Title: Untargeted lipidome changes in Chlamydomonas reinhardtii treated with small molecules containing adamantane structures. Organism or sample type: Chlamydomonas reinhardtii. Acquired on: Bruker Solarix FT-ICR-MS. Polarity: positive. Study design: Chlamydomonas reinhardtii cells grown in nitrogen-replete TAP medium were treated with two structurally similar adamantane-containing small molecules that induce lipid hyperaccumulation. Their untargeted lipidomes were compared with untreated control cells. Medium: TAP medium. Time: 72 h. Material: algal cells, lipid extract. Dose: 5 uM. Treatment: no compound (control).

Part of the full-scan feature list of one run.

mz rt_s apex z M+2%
366.278 1558 4.5e7 2 -
732.386 1559 1.9e7 - -
817.639 1562 1.3e7 - -
872.546 1563 1.2e7 1 8
790.594 1565 1.8e7 1 -
880.687 1578 2.2e7 1 22
812.627 1579 3.1e7 1 19
812.507 1579 1.6e7 1 18
838.665 1579 1.4e7 1 -
812.597 1580 2.8e7 1 19
880.602 1580 1.4e7 1 22
812.554 1581 1.2e7 - -
760.532 1586 1.5e7 1 -
708.559 1588 3.8e7 1 11
1452.815 1588 1.4e7 - -
708.465 1590 1.7e7 1 12
708.521 1593 2.9e7 1 -
866.687 1593 1.8e7 1 22
1453.818 1593 1.2e7 - -
760.592 1595 3.4e7 1 -
367.293 1595 2.1e7 - -
760.479 1595 2.0e7 1 15
735.476 1596 5.0e7 1 5
380.276 1596 1.3e7 2 -
734.433 1597 1.0e8 - -
736.583 1597 2.6e7 1 -
708.538 1597 2.5e7 1 -
866.621 1597 2.1e7 1 26
708.509 1598 3.6e7 1 11
244.859 1598 3.2e7 3 -
183.646 1598 2.2e7 - -
244.853 1598 2.1e7 - -
820.597 1598 1.7e7 - -
367.324 1598 1.6e7 - -
244.847 1598 1.5e7 - -
760.532 1598 6.9e7 1 13
183.654 1599 2.5e7 - -
367.284 1600 3.2e8 - -
244.874 1600 1.4e8 - -
244.867 1600 9.4e7 - -
244.860 1600 4.1e7 - -
244.881 1600 4.0e7 - -
867.674 1600 1.7e7 1 24
736.529 1600 6.2e7 1 -
792.564 1600 2.2e7 - -
735.580 1601 1.6e8 - -
245.194 1602 2.4e7 - -
245.200 1602 2.1e7 - -
367.785 1602 1.4e8 - -
244.883 1603 5.9e7 - -
760.423 1603 2.3e7 - -
760.585 1603 5.1e7 - -
708.533 1603 3.2e7 - -
866.668 1604 3.0e7 - -
183.663 1604 1.8e7 - -
244.862 1605 8.0e7 - -
762.564 1605 1.4e7 1 -
928.571 1605 1.3e7 1 -
819.656 1607 4.8e7 - -
793.612 1607 3.7e7 - -
821.636 1607 1.4e7 - -
766.573 1607 1.3e7 - -
760.559 1607 1.8e8 1 -
380.297 1607 1.7e7 - -
245.197 1608 3.6e7 - -
368.291 1608 2.2e7 - -
183.911 1608 1.2e7 - -
734.417 1609 3.8e8 - -
367.272 1609 2.1e8 - -
367.256 1609 6.7e7 - -
734.353 1609 6.6e7 1 -
735.682 1609 3.4e7 - -
367.335 1609 3.3e7 - -
736.424 1609 3.2e7 - -
736.486 1609 2.9e7 - -
183.648 1609 2.5e7 - -
244.848 1609 1.8e7 - -
245.190 1609 1.3e7 - -
761.591 1609 2.3e7 - -
792.610 1610 7.9e7 - -
735.550 1611 2.8e9 1 -
734.571 1611 5.0e8 - -
819.626 1611 1.7e8 1 -
734.504 1611 1.7e8 - -
367.807 1611 1.2e8 - -
1468.048 1611 9.2e7 - -
367.774 1611 8.8e7 - -
245.211 1611 8.2e7 - -
245.204 1611 7.0e7 - -
766.603 1611 6.6e7 1 -
736.580 1611 5.4e7 - -
367.758 1611 2.4e7 2 -
183.907 1611 2.1e7 - -
409.833 1611 1.7e7 2 -
733.542 1611 1.7e7 - -
756.528 1611 1.5e7 - -
368.273 1611 1.2e7 - -
1469.096 1611 6.5e7 1 18
820.658 1611 2.7e7 - -
737.566 1611 2.0e7 1 -
367.838 1611 1.8e7 - -
767.628 1611 1.3e7 - -
367.288 1612 5.9e8 2 -
367.320 1612 2.4e8 2 -
244.862 1612 9.1e7 3 -
244.883 1612 7.3e7 3 -
183.664 1612 2.0e7 - -
734.544 1613 6.6e9 - -
367.304 1613 3.0e8 - -
244.876 1613 2.2e8 - -
244.869 1613 1.7e8 - -
183.656 1613 5.5e7 - -
183.660 1613 3.5e7 - -
183.652 1613 2.3e7 - -
245.197 1614 3.4e7 - -
735.576 1615 1.0e8 - -
183.648 1617 2.3e7 - -
734.695 1617 2.0e7 1 -
734.327 1617 1.3e7 - -
868.672 1618 4.4e7 1 -
868.706 1619 2.2e7 1 -
734.637 1619 5.0e7 - -
842.666 1620 1.7e7 - -
868.638 1620 1.4e7 - -
367.768 1621 1.7e7 - -
734.389 1623 5.8e7 - -
367.265 1623 2.8e7 - -
245.193 1623 2.5e7 - -
367.313 1623 3.5e7 1 -
245.201 1623 3.0e7 - -
244.866 1623 2.1e7 - -
735.584 1625 1.8e8 - -
735.642 1625 2.9e7 - -
734.443 1626 5.2e7 - -
736.529 1627 6.5e7 1 -
183.658 1627 2.3e7 - -
367.794 1628 1.3e7 - -
760.566 1629 2.6e7 - -
183.655 1629 2.5e7 - -
820.638 1630 2.3e7 - -
734.581 1631 3.4e8 - -
819.594 1631 3.7e7 - -
183.654 1631 2.5e7 - -
760.531 1632 3.5e7 - -
244.878 1633 3.1e7 - -
820.595 1633 2.0e7 1 -
367.329 1633 1.8e7 - -
183.646 1633 2.3e7 - -
367.258 1633 1.3e7 - -
244.849 1634 1.5e7 - -
844.686 1635 2.5e7 1 -
1454.832 1635 1.5e7 1 -
736.477 1635 1.4e7 1 -
871.520 1635 1.2e7 1 19
819.531 1636 1.2e7 1 16
870.697 1637 3.3e7 1 -
244.868 1639 1.2e7 - -
844.640 1639 2.7e7 1 -
760.591 1639 2.0e7 1 14
844.578 1641 1.3e7 1 -
870.650 1641 3.5e7 1 -
870.584 1641 1.9e7 1 -
870.726 1642 4.1e7 1 -
844.710 1642 3.3e7 1 -
367.286 1643 4.1e7 2 -
735.554 1645 7.7e7 - -
846.726 1655 3.8e7 1 -
872.740 1655 3.6e7 1 21
846.655 1656 3.5e7 1 -
846.594 1656 1.9e7 1 -
872.599 1656 1.7e7 1 -
782.676 1657 1.5e8 1 28
872.663 1657 2.8e7 1 -
391.853 1659 1.2e7 - -
1548.154 1661 1.4e7 - -
846.704 1662 2.8e7 1 -
782.700 1664 2.1e8 1 -
850.734 1664 8.7e7 1 20
1547.218 1664 2.0e7 1 -
850.569 1664 1.6e7 1 19
850.624 1665 3.9e7 1 19
850.686 1665 8.2e7 1 15
782.587 1665 8.2e7 1 15
391.330 1665 6.9e7 2 -
391.344 1665 3.9e7 2 -
782.539 1665 3.9e7 1 14
425.355 1665 2.4e7 2 -
1546.872 1665 1.6e7 1 62
391.357 1665 1.4e7 2 -
425.371 1665 1.4e7 2 -
782.640 1666 2.2e8 1 12
1547.324 1666 8.7e7 1 57
850.761 1667 8.6e7 1 17
784.705 1668 3.5e7 - -
1548.154 1668 1.7e7 - -
782.674 1670 1.5e8 1 -
391.351 1670 1.5e7 - -
785.689 1670 1.3e7 - -
848.665 1674 2.3e7 1 -
784.684 1675 3.2e7 - -
760.588 1676 1.8e7 1 -
874.724 1676 1.3e7 1 -
848.743 1677 4.8e7 1 -
735.551 1677 2.3e7 - -
848.608 1677 2.1e7 1 -
848.712 1677 3.4e7 1 -
874.757 1678 1.7e7 1 -
760.562 1679 1.3e7 1 -
876.771 1695 2.2e7 1 -
876.738 1695 1.4e7 1 -
850.757 1695 6.4e7 1 17
850.623 1695 2.9e7 1 18
918.815 1695 1.3e7 1 27
425.354 1695 1.2e7 2 -
850.725 1696 5.0e7 1 -
748.562 1698 1.3e7 1 -
1032.868 1708 2.5e7 1 33
1006.856 1710 4.0e7 1 29
1006.814 1710 2.5e7 - -
1006.667 1711 1.7e7 1 27
711.560 1721 3.5e7 - -
355.270 1723 2.0e7 - -
711.580 1725 2.3e7 - -
710.480 1727 3.9e7 1 12
710.555 1727 7.4e7 - -
710.576 1729 5.4e7 - -
737.587 1742 2.8e7 - -
737.530 1742 1.9e7 - -
736.526 1744 3.9e7 - -
736.585 1745 6.3e7 - -
368.275 1752 2.1e7 2 -
738.561 1752 1.2e7 - -
736.487 1753 4.1e7 1 -
736.555 1754 8.4e7 1 -
710.531 1764 3.2e7 - -
736.565 1816 2.4e7 - -
738.576 2153 2.1e7 1 -
738.501 2153 1.4e7 - -
